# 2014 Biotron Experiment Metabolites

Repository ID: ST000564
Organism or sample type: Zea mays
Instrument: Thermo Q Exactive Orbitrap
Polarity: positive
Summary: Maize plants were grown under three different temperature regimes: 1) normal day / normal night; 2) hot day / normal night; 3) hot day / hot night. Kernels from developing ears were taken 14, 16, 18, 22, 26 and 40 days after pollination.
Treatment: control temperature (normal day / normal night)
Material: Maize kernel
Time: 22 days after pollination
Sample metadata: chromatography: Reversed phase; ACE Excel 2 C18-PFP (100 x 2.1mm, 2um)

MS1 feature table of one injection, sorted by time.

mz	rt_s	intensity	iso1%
84.045	1010	1.8e5	-
179.071	1010	9.2e4	-
141.102	1011	7.9e4	-
89.507	1011	3.1e5	-
83.041	1011	2.7e5	-
783.573	1011	1.6e5	-
774.595	1011	1.1e5	-
628.197	1011	9.7e4	58
102.128	1011	9.6e4	-
102.034	1012	4.9e5	-
84.045	1012	1.9e5	-
98.985	1012	1.0e5	-
772.584	1012	6.0e5	-
746.603	1012	1.5e5	-
101.099	1012	1.4e5	-
762.593	1012	1.2e5	-
132.035	1012	8.4e4	-
844.654	1012	2.3e5	-
83.077	1012	1.3e5	-
86.097	1012	1.0e5	-
788.610	1013	1.0e6	-
810.601	1013	6.1e5	-
762.505	1013	2.4e5	49
816.621	1013	1.7e5	-
83.045	1013	1.1e5	-
836.615	1013	9.4e4	-
812.614	1013	2.1e5	-
137.108	1013	1.2e5	-
790.620	1013	1.1e5	-
83.053	1014	2.8e5	-
74.061	1014	2.3e5	-
102.034	1014	5.3e5	-
742.530	1014	2.5e5	-
125.108	1014	9.5e4	-
84.058	1014	4.7e5	-
811.604	1014	3.1e5	-
83.069	1014	2.9e5	-
102.069	1014	2.5e5	-
111.021	1015	6.3e5	-
102.034	1015	5.4e5	-
